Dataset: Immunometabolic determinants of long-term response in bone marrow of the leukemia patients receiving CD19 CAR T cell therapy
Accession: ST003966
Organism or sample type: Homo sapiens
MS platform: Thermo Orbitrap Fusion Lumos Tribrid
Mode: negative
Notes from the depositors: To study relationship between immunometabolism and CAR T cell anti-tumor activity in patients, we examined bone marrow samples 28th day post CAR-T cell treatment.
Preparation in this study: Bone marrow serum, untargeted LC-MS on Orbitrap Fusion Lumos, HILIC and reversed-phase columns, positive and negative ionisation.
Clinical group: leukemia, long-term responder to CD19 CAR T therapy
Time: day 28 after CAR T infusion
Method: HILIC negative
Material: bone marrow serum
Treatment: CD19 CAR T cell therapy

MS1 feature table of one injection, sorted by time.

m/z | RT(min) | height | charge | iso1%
256.9610 | 8.73 | 3.2e5 | - | -
234.9213 | 8.73 | 1.7e5 | - | -
250.9816 | 8.73 | 1.7e5 | - | -
310.9022 | 8.73 | 1.6e5 | - | -
235.9536 | 8.73 | 9.3e4 | - | -
334.9387 | 8.73 | 7.1e4 | - | -
234.9758 | 8.74 | 5.6e5 | 1 | 6
286.9120 | 8.74 | 3.0e5 | - | -
305.0232 | 8.74 | 2.5e5 | 1 | 10
314.9282 | 8.74 | 1.8e5 | - | -
141.0202 | 8.74 | 1.6e5 | - | -
358.9463 | 8.74 | 1.3e5 | 1 | 15
387.0265 | 8.74 | 1.2e5 | - | -
146.9659 | 8.74 | 9.3e4 | - | -
336.9643 | 8.74 | 8.6e4 | - | -
370.8689 | 8.74 | 7.9e4 | 1 | 28
156.9909 | 8.74 | 7.5e4 | - | -
210.9691 | 8.74 | 7.4e4 | - | -
293.8911 | 8.74 | 7.2e4 | - | -
374.8947 | 8.74 | 6.7e4 | - | -
196.9943 | 8.75 | 5.1e5 | - | -
292.8916 | 8.75 | 3.4e5 | - | -
205.0829 | 8.75 | 3.3e5 | 1 | 8
254.9611 | 8.75 | 2.8e5 | - | -
174.9541 | 8.75 | 2.3e5 | - | -
233.9243 | 8.75 | 2.0e5 | 1 | 11
292.9459 | 8.75 | 1.5e5 | - | -
182.0319 | 8.75 | 1.5e5 | - | -
115.0036 | 8.75 | 1.5e5 | - | -
288.9089 | 8.75 | 1.3e5 | - | -
276.9429 | 8.75 | 1.2e5 | - | -
236.9528 | 8.75 | 8.6e4 | - | -
252.9786 | 8.75 | 7.9e4 | - | -
223.0200 | 8.76 | 2.4e5 | 1 | 7
173.9575 | 8.76 | 2.1e5 | 1 | 16
232.9790 | 8.76 | 2.0e5 | - | -
309.1088 | 8.76 | 1.1e5 | - | -
286.9508 | 8.76 | 1.0e5 | - | -
336.9099 | 8.76 | 9.2e4 | 1 | 21
288.9467 | 8.76 | 7.2e4 | - | -
299.0062 | 8.76 | 7.1e4 | - | -
254.9817 | 8.77 | 5.9e5 | - | -
210.9314 | 8.77 | 2.6e5 | - | -
141.0233 | 8.77 | 8.4e4 | - | -
194.9887 | 8.78 | 1.4e5 | - | -
98.9719 | 8.78 | 1.2e5 | - | -
322.1134 | 8.78 | 9.2e4 | - | -
239.0399 | 8.78 | 8.2e4 | - | -
127.0013 | 8.78 | 7.6e4 | - | -
236.0654 | 8.79 | 4.6e5 | - | -
113.9889 | 8.79 | 1.5e5 | - | -
328.0275 | 8.79 | 1.1e5 | - | -
281.0868 | 8.79 | 6.8e4 | - | -
396.1151 | 8.80 | 8.4e4 | - | -
340.0504 | 8.80 | 7.4e4 | - | -
171.0064 | 8.81 | 8.0e4 | - | -
269.0019 | 8.83 | 4.2e5 | - | -
205.0094 | 8.83 | 2.7e5 | 1 | 7
139.0377 | 8.83 | 2.6e5 | 1 | 5
256.0680 | 8.83 | 1.9e5 | 1 | 8
287.0125 | 8.83 | 1.9e5 | 1 | 8
258.0472 | 8.83 | 1.8e5 | 1 | 9
203.0303 | 8.83 | 1.7e5 | - | -
269.9837 | 8.83 | 1.3e5 | - | -
137.0584 | 8.83 | 9.5e4 | - | -
285.0332 | 8.83 | 8.2e4 | - | -
351.0052 | 8.83 | 7.7e4 | - | -
349.0260 | 8.83 | 6.7e4 | - | -
176.0441 | 8.84 | 3.3e5 | 1 | 6
166.9837 | 8.84 | 1.6e5 | - | -
152.0023 | 8.84 | 8.9e4 | - | -
294.2274 | 8.85 | 7.1e4 | - | -
154.0659 | 8.86 | 9.9e4 | - | -
331.1138 | 8.87 | 2.5e5 | 1 | 14
168.0778 | 8.87 | 3.8e5 | 1 | 7
161.0568 | 8.87 | 1.2e5 | - | -
286.9509 | 8.87 | 9.9e4 | - | -
250.0809 | 8.87 | 6.8e4 | - | -
235.9536 | 8.87 | 6.6e4 | - | -
155.0655 | 8.89 | 3.5e5 | 1 | 10
370.0869 | 8.89 | 1.4e5 | - | -
154.0678 | 8.89 | 9.3e4 | - | -
213.0493 | 8.90 | 3.9e5 | - | -
508.7452 | 8.90 | 3.1e5 | 2 | 59
308.0978 | 8.90 | 3.0e5 | - | -
275.0385 | 8.90 | 2.4e5 | 1 | 10
305.0116 | 8.90 | 2.4e5 | - | -
113.0243 | 8.90 | 1.6e5 | - | -
347.0710 | 8.90 | 1.5e5 | - | -
178.0721 | 8.90 | 1.4e5 | - | -
87.0564 | 8.90 | 1.3e5 | - | -
280.2118 | 8.90 | 8.3e4 | - | -
295.0524 | 8.90 | 8.2e4 | - | -
103.0400 | 8.91 | 3.4e5 | 1 | 6
129.0557 | 8.91 | 2.3e5 | - | -
253.0499 | 8.91 | 7.2e4 | - | -
267.0721 | 8.91 | 7.1e4 | - | -
73.0294 | 8.92 | 6.3e5 | - | -
270.0030 | 8.92 | 5.6e5 | - | -
628.7298 | 8.92 | 4.0e5 | - | -
138.9707 | 8.92 | 3.4e5 | - | -
271.9985 | 8.92 | 2.5e5 | 1 | 9
341.9662 | 8.92 | 1.3e5 | - | -
269.9838 | 8.92 | 1.3e5 | - | -
310.0514 | 8.92 | 1.2e5 | - | -
225.0187 | 8.92 | 1.1e5 | - | -
207.0146 | 8.92 | 9.5e4 | - | -
102.0558 | 8.93 | 2.5e5 | - | -
257.1256 | 8.93 | 8.7e4 | - | -
250.0309 | 8.94 | 8.1e5 | - | -
345.0794 | 8.94 | 2.5e5 | - | -
332.0342 | 8.94 | 1.7e5 | - | -
379.0172 | 8.94 | 8.1e4 | - | -
103.0037 | 8.94 | 7.7e4 | - | -
168.0278 | 8.95 | 1.2e6 | 1 | 5
228.0490 | 8.95 | 4.1e5 | - | -
323.0974 | 8.95 | 3.7e5 | - | -
371.0009 | 8.95 | 2.9e5 | - | -
528.0806 | 8.95 | 2.3e5 | - | -
353.0280 | 8.95 | 1.5e5 | - | -
375.0190 | 8.95 | 1.3e5 | - | -
349.0190 | 8.95 | 1.3e5 | - | -
372.9962 | 8.95 | 1.0e5 | - | -
362.0708 | 8.95 | 8.9e4 | - | -
231.0235 | 8.95 | 8.4e4 | - | -
550.0626 | 8.95 | 8.1e4 | - | -
229.0465 | 8.95 | 7.7e4 | - | -
135.0299 | 8.96 | 4.8e5 | 1 | 5
357.0354 | 8.96 | 1.9e5 | - | -
111.0088 | 8.96 | 1.6e5 | - | -
266.0048 | 8.96 | 1.5e5 | - | -
147.0427 | 8.96 | 1.1e5 | - | -
114.0275 | 8.96 | 1.0e5 | - | -
168.9812 | 8.96 | 8.2e4 | - | -
113.0213 | 8.96 | 7.7e4 | - | -
173.0091 | 8.96 | 7.0e4 | - | -
244.0140 | 8.97 | 8.9e4 | - | -
195.0508 | 8.98 | 8.2e5 | - | -
696.7740 | 8.98 | 2.9e5 | 2 | 84
191.0674 | 8.98 | 2.4e5 | - | -
661.2552 | 8.98 | 2.3e5 | 2 | 70
171.0663 | 8.98 | 2.1e5 | - | -
523.7268 | 8.98 | 2.0e5 | 2 | 56
160.0615 | 8.99 | 4.1e5 | - | -
236.0776 | 8.99 | 2.8e5 | - | -
438.1611 | 8.99 | 2.0e5 | - | -
201.1357 | 8.99 | 1.3e5 | - | -
182.0435 | 8.99 | 8.2e4 | - | -
537.2559 | 9.00 | 6.7e4 | 2 | 49
173.9575 | 9.00 | 1.7e5 | 1 | 14
93.0458 | 9.00 | 1.4e5 | - | -
194.9058 | 9.00 | 1.2e5 | - | -
258.0472 | 9.00 | 1.0e5 | - | -
176.0441 | 9.00 | 7.9e4 | - | -
292.9460 | 9.00 | 7.8e4 | - | -
310.9022 | 9.00 | 7.7e4 | - | -
427.1552 | 9.00 | 7.5e4 | - | -
232.9247 | 9.01 | 7.4e5 | - | -
208.9346 | 9.01 | 4.2e5 | - | -
154.9474 | 9.01 | 3.5e5 | - | -
236.0654 | 9.01 | 3.4e5 | - | -
292.8916 | 9.01 | 1.6e5 | - | -
174.9540 | 9.01 | 1.6e5 | - | -
331.1138 | 9.01 | 1.6e5 | - | -
254.9610 | 9.01 | 1.5e5 | - | -
286.9120 | 9.01 | 1.4e5 | - | -
305.0232 | 9.01 | 1.2e5 | - | -
328.0276 | 9.01 | 1.1e5 | - | -
161.0568 | 9.01 | 1.1e5 | - | -
256.9611 | 9.01 | 1.1e5 | - | -
233.9243 | 9.01 | 1.1e5 | - | -
234.9211 | 9.01 | 1.0e5 | - | -
286.9509 | 9.01 | 9.0e4 | - | -
307.1148 | 9.01 | 8.5e4 | - | -
314.9281 | 9.01 | 8.3e4 | - | -
235.9536 | 9.01 | 6.9e4 | - | -
116.9285 | 9.02 | 4.3e5 | - | -
217.0829 | 9.02 | 3.2e5 | 1 | 8
239.0651 | 9.02 | 2.2e5 | - | -
210.9314 | 9.02 | 1.9e5 | - | -
232.9792 | 9.02 | 1.2e5 | - | -
110.0724 | 9.02 | 6.8e4 | - | -
174.0520 | 9.03 | 8.6e4 | - | -
88.0404 | 9.05 | 9.9e5 | - | -
287.0497 | 9.05 | 5.7e5 | 1 | 8
236.0153 | 9.05 | 5.0e5 | 1 | 6
331.0138 | 9.05 | 3.2e5 | - | -
115.0036 | 9.05 | 2.7e5 | - | -
309.0318 | 9.05 | 2.2e5 | - | -
214.0333 | 9.05 | 1.8e5 | - | -
309.0818 | 9.05 | 1.8e5 | - | -
331.0638 | 9.05 | 1.5e5 | - | -
318.0184 | 9.05 | 1.3e5 | - | -
114.0196 | 9.05 | 1.1e5 | - | -
154.0122 | 9.05 | 9.4e4 | - | -
343.0196 | 9.05 | 8.7e4 | - | -
229.0118 | 9.05 | 7.6e4 | - | -
301.0655 | 9.05 | 6.5e4 | - | -
251.9892 | 9.06 | 2.1e5 | - | -
273.9711 | 9.06 | 1.7e5 | - | -
